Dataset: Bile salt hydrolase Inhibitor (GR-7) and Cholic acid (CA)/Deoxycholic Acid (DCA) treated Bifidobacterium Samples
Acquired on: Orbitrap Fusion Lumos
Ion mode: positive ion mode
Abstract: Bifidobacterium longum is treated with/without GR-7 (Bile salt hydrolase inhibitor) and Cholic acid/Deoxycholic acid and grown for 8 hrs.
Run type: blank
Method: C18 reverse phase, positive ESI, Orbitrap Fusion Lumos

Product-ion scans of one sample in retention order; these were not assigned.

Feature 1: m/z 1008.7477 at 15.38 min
109.0825 1
128.9091 1
188.2021 2
228.2260 2
241.8197 2
384.2441 2
433.1497 2
471.0742 2
506.4514 3
506.4940 100
506.5380 3
520.5099 28
524.5053 3
748.7192 25

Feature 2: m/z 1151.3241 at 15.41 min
285.0086 29
299.0617 57
300.0618 36
301.0591 30
355.0697 76
356.0708 70
357.0671 100
358.0685 58
359.0291 45
360.0291 53
361.0267 40
362.0270 30
371.1028 36
372.1027 38
430.0892 41
431.0860 42
432.0890 48
869.0400 29

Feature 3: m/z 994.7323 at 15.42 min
117.9563 3
128.8723 3
156.9638 4
182.1938 3
234.0255 4
430.0955 5
450.2373 4
492.4772 79
506.4929 100
520.5076 12
734.7003 22
916.7573 5

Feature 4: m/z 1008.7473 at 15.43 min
109.1011 1
122.1651 2
126.9573 1
147.8551 1
181.0895 2
191.9541 2
230.1100 2
309.8911 2
330.3901 2
363.4474 2
393.4137 2
506.4941 100
506.5378 3
520.5099 24
618.7576 2
748.7183 13
958.9352 2

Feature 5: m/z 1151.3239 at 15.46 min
268.9786 41
299.0616 56
300.0626 35
301.0594 39
355.0701 69
356.0694 74
357.0680 100
359.0287 34
360.0298 44
361.0284 63
378.3194 34
429.0897 48
430.0901 32
431.0866 33
546.7365 35
589.4656 31
760.3672 34
860.6049 32

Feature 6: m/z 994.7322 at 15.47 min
104.0971 3
146.9682 4
243.1304 4
248.1748 4
277.8439 5
282.1021 4
339.2132 4
360.3874 4
492.4772 72
500.9960 5
506.4927 100
520.5081 16
524.5055 4
613.1365 4
734.7020 24
834.6808 4

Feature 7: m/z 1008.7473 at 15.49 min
101.9626 1
102.0528 1
196.9410 2
253.1278 2
264.1960 2
278.1342 2
282.2295 2
418.7839 2
453.0767 2
506.4507 3
506.4937 100
520.5093 25
524.5039 3
626.1889 2
748.7192 14

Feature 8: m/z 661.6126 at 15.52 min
81.0698 10
83.0854 5
93.0348 4
178.8363 4
234.7522 4
332.1424 5
452.7562 4
507.4652 4
536.0203 4
576.9100 4
661.6126 100

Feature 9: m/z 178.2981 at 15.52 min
91.0541 5
119.0493 4
121.0885 13
123.8723 5
134.0965 100
135.1041 7
149.1200 47
162.1281 7
163.1356 17

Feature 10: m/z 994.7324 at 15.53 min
159.1617 4
185.2167 4
216.2127 6
492.4772 76
506.4930 100
520.5089 16
734.7020 19
786.7645 6

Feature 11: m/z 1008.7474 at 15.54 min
108.9109 1
111.1165 1
152.1391 2
159.8739 2
187.1661 2
197.1186 2
246.2948 2
289.7636 2
338.9802 2
416.3583 2
479.0933 2
488.4829 3
506.4937 100
520.5098 24
524.5054 5
720.2224 2
748.7188 16
816.4162 2

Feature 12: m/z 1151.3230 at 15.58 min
165.1320 47
217.0161 50
239.2518 48
285.0088 87
286.0101 63
287.0063 52
299.0620 69
300.0620 73
301.0583 96
355.0703 100
356.0699 87
357.0667 77
359.0288 98
361.0265 64
374.0963 51
431.0883 65
530.4989 56

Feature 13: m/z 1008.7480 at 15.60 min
135.9059 1
161.0347 1
189.8060 1
265.2236 1
269.7827 2
480.7581 1
488.4832 3
506.4500 2
506.4941 100
506.5380 2
520.5099 27
524.5061 3
748.7191 16
790.3263 2
891.8235 2

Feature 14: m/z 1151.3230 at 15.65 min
127.0442 29
140.8745 27
299.0618 54
355.0697 73
357.0685 100
359.0289 40
359.0671 37
361.0271 83
372.1049 37
381.3257 41
430.0891 42
468.4987 37

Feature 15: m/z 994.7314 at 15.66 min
111.1452 2
136.1769 3
142.9466 3
175.8825 3
235.2914 4
333.2907 4
492.4773 71
506.4932 100
520.5085 21
522.4883 4
734.7009 22

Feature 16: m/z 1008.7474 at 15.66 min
124.8284 1
152.1232 1
152.8681 1
153.9873 1
154.0076 1
160.9662 1
161.9019 1
203.7915 1
257.0568 2
488.4845 3
506.4504 3
506.4939 100
506.5385 2
520.4680 3
520.5095 28
524.5065 3
748.7179 17
922.8536 2

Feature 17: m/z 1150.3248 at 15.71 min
186.8519 35
225.0429 50
268.9783 55
285.0099 56
287.0067 56
299.0611 85
300.2733 35
301.0591 46
355.0702 100
356.0709 63
357.0675 71
359.0295 47
360.0279 39
361.0274 42
429.0874 43
431.0856 54
550.8654 35
932.9169 42

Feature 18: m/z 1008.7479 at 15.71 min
213.0095 2
217.8211 2
357.0456 2
385.3921 2
390.8708 2
391.8218 2
405.8558 2
422.2369 2
488.4825 3
506.4504 2
506.4940 100
520.5096 24
524.5070 4
564.8134 2
675.3551 2
716.1736 2
748.7180 17
828.6344 2

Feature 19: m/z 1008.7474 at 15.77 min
127.1132 1
141.1542 2
153.8499 1
180.9213 2
239.2007 2
329.0551 2
439.3796 2
488.4826 3
506.4937 100
506.5372 2
520.5099 27
524.5046 4
529.8862 2
612.4021 2
748.7183 20
925.0662 2

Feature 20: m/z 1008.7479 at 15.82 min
119.1404 1
125.9964 1
159.9849 1
241.0737 1
289.7072 2
468.2596 2
472.4973 1
488.4833 3
506.4497 3
506.4938 100
506.5389 2
520.5093 33
524.5067 3
748.7178 25
789.1536 2
969.2018 2

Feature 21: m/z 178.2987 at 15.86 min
55.0130 5
61.0157 5
66.8828 5
73.0373 5
76.9376 5
83.0260 4
111.0766 5
118.0653 5
121.0886 12
134.0965 100
135.1046 6
145.8256 5
149.1200 53
162.1281 8
163.1357 23

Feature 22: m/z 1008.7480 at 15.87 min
373.2558 1
473.1266 1
488.4835 1
502.4979 2
506.4929 100
506.5285 2
506.5379 3
520.5088 31
524.5037 3
534.5264 2
538.5181 2
748.7168 17
914.5818 1

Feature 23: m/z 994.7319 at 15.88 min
151.0329 4
217.7507 5
266.1260 5
369.7903 5
381.8640 5
434.9333 5
468.8204 4
472.9960 5
484.2970 4
492.4775 57
495.8726 5
506.4933 100
520.5085 34
522.9753 6
607.1823 5
734.7020 25
753.0635 6
775.0097 5

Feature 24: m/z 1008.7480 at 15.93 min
129.0678 1
130.0661 1
180.9919 1
192.0294 1
242.9404 2
506.4496 3
506.4938 100
520.4766 1
520.5099 40
524.5036 3
619.3931 2
678.0644 2
689.5917 2
748.7188 14

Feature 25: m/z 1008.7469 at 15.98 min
188.0877 1
211.2458 1
393.8194 1
395.6852 1
398.2350 1
439.4642 1
488.4840 4
502.4986 2
506.4938 100
506.5378 2
520.5095 34
524.5035 4
534.5225 2
733.3212 2
748.7183 17

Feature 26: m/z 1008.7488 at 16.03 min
254.2481 2
307.0854 1
488.4818 3
506.4927 100
506.5291 2
520.5085 35
522.6346 1
524.5037 3
534.5230 1
538.5194 2
748.7161 16

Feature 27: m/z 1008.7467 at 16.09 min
247.8386 1
254.2481 2
466.2864 1
486.1172 1
488.4835 2
502.4999 1
506.4927 100
506.5289 1
506.5384 2
509.0957 1
520.5084 31
524.5037 3
534.5225 2
538.5198 2
748.7169 10
766.7264 1
985.2108 1

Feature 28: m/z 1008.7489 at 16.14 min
251.1794 1
488.4827 2
506.4937 100
506.5375 2
520.5096 27
524.5042 3
534.5255 1
536.5150 1
549.4920 1
579.1276 1
748.7184 14
843.3934 1
959.7471 1

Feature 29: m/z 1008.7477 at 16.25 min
254.2474 1
488.4833 3
506.4938 100
520.5096 20
524.5047 4
748.7184 17

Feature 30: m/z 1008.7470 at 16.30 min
254.2486 1
488.4823 3
506.4938 100
520.5097 19
524.5039 3
748.7186 14

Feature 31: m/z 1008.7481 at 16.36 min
488.4830 3
506.4943 100
520.5102 16
524.5051 3
748.7194 16

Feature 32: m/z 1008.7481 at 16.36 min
122.1539 4
343.3960 6
368.7642 6
384.3105 6
395.6947 6
506.4927 57
507.4967 100
508.4995 79
521.5107 10
522.5146 15
750.7236 27

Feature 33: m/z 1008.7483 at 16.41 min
488.4836 3
506.4937 100
520.5097 17
524.5049 3
748.7189 14

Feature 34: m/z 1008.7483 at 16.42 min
117.9668 6
154.9322 7
190.0243 9
284.3100 8
347.1945 8
444.8160 8
461.9000 9
491.6752 11
506.4929 58
507.4959 100
508.4992 71
520.5127 10
521.5090 17
595.2175 9
750.7267 22
844.0185 9

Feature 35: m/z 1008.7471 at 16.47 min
488.4833 3
506.4938 100
520.5097 15
524.5042 4
748.7189 15

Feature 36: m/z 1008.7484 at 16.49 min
141.0362 4
164.9079 4
200.1171 5
327.6870 5
386.1071 4
406.4702 5
430.9528 5
506.4922 59
507.4961 100
508.4991 75
520.5078 13
521.5113 18
522.5140 18
749.7185 9
750.7235 32
886.0193 5

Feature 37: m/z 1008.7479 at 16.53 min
252.2680 1
254.2472 2
488.4824 3
506.4929 100
506.5279 1
520.5085 18
524.5022 2
748.7166 12

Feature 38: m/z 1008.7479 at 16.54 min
124.9243 5
146.9216 5
149.9961 6
153.8262 6
166.0582 6
170.0586 5
225.1786 7
243.1263 7
415.5096 7
506.4931 59
507.4961 100
508.4994 92
521.0110 8
521.5130 18
522.5162 16
742.3788 8
750.7250 22
922.0949 8

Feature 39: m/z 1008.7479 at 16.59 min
488.4834 3
506.4939 100
520.5098 21
524.5048 3
534.5270 2
748.7193 18
766.7307 1

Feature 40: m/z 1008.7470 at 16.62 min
103.0663 2
107.1051 2
119.8854 3
159.0626 3
409.2304 4
506.4931 46
507.4965 100
508.4997 71
520.5091 11
521.5123 20
522.5147 17
613.3293 4
654.3219 4
749.7222 6
750.7233 28

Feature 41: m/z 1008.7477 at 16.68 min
254.2477 1
488.4835 3
502.4995 1
506.4940 100
520.5098 28
524.5048 3
534.5253 1
538.5220 1
748.7190 13

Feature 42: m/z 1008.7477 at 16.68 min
104.8832 4
123.1055 5
133.1565 5
290.8597 6
294.1603 6
309.0771 7
368.9277 7
499.5318 7
506.4927 64
507.4966 100
508.4994 83
520.5098 13
521.5119 36
522.5151 32
628.2139 7
653.8638 6
704.1974 6
750.7233 33

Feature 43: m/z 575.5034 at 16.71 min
79.0541 4
81.0697 18
83.0854 6
93.0698 6
95.0854 19
107.0855 7
109.1011 8
121.1014 6
123.1171 5
135.1170 5
135.8464 3
468.8564 4
575.5107 100

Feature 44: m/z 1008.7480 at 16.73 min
488.4838 2
506.4937 100
520.5096 33
524.5046 4
534.5247 2
748.7184 22
766.7311 1

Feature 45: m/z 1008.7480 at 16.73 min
127.8299 5
134.9676 5
139.9619 5
185.0407 6
221.9728 7
253.9137 8
285.0995 7
299.7384 7
438.8591 8
506.4924 48
507.4963 100
508.4994 74
520.5102 15
521.5133 25
522.5155 25
590.4352 8
600.3408 8
750.7233 24

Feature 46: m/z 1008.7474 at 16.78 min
488.4823 3
506.4929 100
506.5299 2
520.5086 37
520.5549 1
524.5043 3
534.5235 2
748.7169 16

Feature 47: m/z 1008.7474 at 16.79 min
176.0291 3
203.0240 4
213.0719 5
225.1068 4
291.1907 4
307.2767 4
309.3828 4
450.7314 4
506.4929 51
507.4551 6
507.4965 100
508.4997 81
520.5082 17
521.5124 37
522.5150 31
617.0403 4
661.7537 4
750.7247 22

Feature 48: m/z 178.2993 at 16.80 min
54.9788 5
63.0667 5
91.0541 5
121.0886 11
134.0965 100
135.1042 6
149.1200 46
155.0530 5
163.1357 20

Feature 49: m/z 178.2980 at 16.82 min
53.0385 4
64.9293 4
96.0879 4
97.1259 4
114.1404 4
121.0887 7
134.0965 100
135.1045 7
149.1200 41
162.1278 5
163.1357 17

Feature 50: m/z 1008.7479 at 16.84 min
254.2482 1
488.4837 3
502.4999 1
506.4942 100
520.5100 44
520.5553 1
524.5046 3
538.5192 1
748.7200 11

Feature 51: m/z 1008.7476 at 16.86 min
113.9586 5
120.1297 4
127.0911 5
190.1459 6
397.7177 8
397.8334 8
423.1898 8
506.4927 61
507.4967 100
508.4994 79
520.5090 20
521.5120 48
522.5147 40
536.5290 7
750.7246 34
777.2040 8
1004.3910 8

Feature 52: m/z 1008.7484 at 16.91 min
488.4832 2
506.4944 100
520.5102 44
520.5554 1
524.5059 4
534.5250 3
538.5201 2
748.7192 26

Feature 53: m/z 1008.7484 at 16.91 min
124.1556 4
124.8766 5
260.1287 6
282.9544 5
382.7775 6
506.4930 65
507.4965 100
508.4996 88
520.5085 22
521.5121 43
522.5155 41
526.5115 7
732.9698 7
750.7237 22
878.1319 6

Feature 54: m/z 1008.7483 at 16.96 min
488.4835 3
502.4996 1
506.4942 100
520.5100 49
524.5055 3
534.5278 2
538.5236 1
748.7191 17

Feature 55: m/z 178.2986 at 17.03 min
71.0612 5
98.8961 5
121.0886 13
134.0964 100
135.1040 8
149.1200 49
149.8938 5
162.1283 9
163.1358 19
173.0472 4

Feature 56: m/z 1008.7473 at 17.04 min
252.2681 1
488.4822 3
502.4994 1
506.4930 100
506.5272 1
520.5087 42
524.5038 3
534.5248 1
538.5190 1
748.7170 16

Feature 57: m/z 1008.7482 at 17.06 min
103.9971 4
134.0514 5
158.9873 7
162.9967 5
280.9330 8
308.6979 8
366.9600 8
506.4930 54
507.4966 100
508.4993 78
520.5092 18
521.5124 39
522.5151 22
749.7181 10
750.7227 21
773.4608 9
941.4249 9

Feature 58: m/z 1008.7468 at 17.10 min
488.4822 3
506.4929 100
506.5297 2
520.5086 28
524.5035 4
534.5244 2
538.5178 1
739.4888 1
748.7166 15

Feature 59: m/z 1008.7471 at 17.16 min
488.4823 3
506.4930 100
506.5285 1
520.5090 28
524.5038 2
538.5204 1
748.7169 17

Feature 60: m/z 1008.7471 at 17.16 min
99.9165 3
119.1330 4
136.1732 4
138.1476 5
171.8257 5
220.1589 5
289.1895 5
328.4046 6
506.4933 55
507.4966 100
508.4995 72
509.4204 7
520.5082 15
521.5118 27
522.5172 18
594.0871 7
749.7250 9
750.7219 35

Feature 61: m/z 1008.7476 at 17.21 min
488.4829 2
506.4938 100
520.5097 23
524.5042 4
748.7188 15

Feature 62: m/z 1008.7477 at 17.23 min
184.1057 5
185.1438 5
196.0168 5
214.0462 5
225.2730 5
257.1539 5
485.1698 5
489.0742 5
506.4930 67
507.4554 6
507.4962 100
508.4998 69
520.5081 10
521.5114 20
522.5176 15
742.3351 6
749.7217 8
750.7234 16

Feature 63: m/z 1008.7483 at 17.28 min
488.4839 3
506.4939 100
520.5098 20
524.5048 3
748.7188 19

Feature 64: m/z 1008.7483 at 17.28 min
135.8667 3
260.1672 4
304.1692 5
309.0916 4
506.4929 50
507.4964 100
508.4997 64
520.5081 13
521.5112 16
522.5151 13
523.0342 4
627.1993 4
656.9459 5
748.7155 4
750.7245 22

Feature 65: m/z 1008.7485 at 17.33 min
488.4829 2
506.4939 100
520.5097 18
524.5048 4
748.7189 16

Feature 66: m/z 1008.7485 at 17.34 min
110.9436 3
170.0025 3
185.2018 4
218.8114 4
299.1799 4
309.0880 5
417.7405 4
506.4933 55
507.4965 100
508.4621 7
508.4994 77
510.3236 4
520.5104 6
521.5127 13
522.5154 13
613.9741 4
749.7151 5
750.7230 27

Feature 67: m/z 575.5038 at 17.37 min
79.0544 5
81.0698 12
83.0854 4
88.9533 3
93.0697 4
95.0854 10
107.0854 4
109.1011 6
123.1169 4
135.1167 4
226.2477 3
240.1408 4
432.4656 3
575.5083 100

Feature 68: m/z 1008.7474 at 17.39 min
488.4835 3
506.4936 100
520.5097 20
524.5049 4
748.7186 17

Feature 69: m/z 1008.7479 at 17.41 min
104.9774 2
121.8783 2
206.7807 2
316.2431 3
498.4526 3
506.4944 56
506.5252 2
507.4976 100
508.5005 77
520.5109 12
521.5133 16
522.5162 16
526.5108 4
748.7184 6
749.7209 7
750.7255 27

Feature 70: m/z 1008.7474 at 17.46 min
254.2482 1
488.4837 3
506.4940 100
520.5099 21
524.5048 4
748.7188 14

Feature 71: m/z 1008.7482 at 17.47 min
176.0500 2
190.8615 2
263.7083 2
287.9718 2
358.9328 2
489.4875 3
490.4886 2
506.4940 59
507.4973 100
508.5005 78
520.5089 12
521.5132 20
522.5163 22
748.7162 2
749.7229 5
749.8588 2
750.7250 25
962.5978 2

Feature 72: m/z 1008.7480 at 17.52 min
488.4835 3
506.4939 100
520.5099 23
524.5048 4
748.7190 15

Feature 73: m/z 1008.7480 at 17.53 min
146.8379 3
149.0204 2
184.0730 2
314.3692 3
330.0973 3
335.2956 3
488.4831 3
489.4883 4
506.4942 58
507.4975 100
508.5007 76
520.5106 13
521.5131 23
522.5165 20
748.7200 6
749.7239 5
750.7255 21
947.7653 3

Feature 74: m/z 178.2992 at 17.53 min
54.0338 86
87.1020 92
162.9743 89
173.0535 100
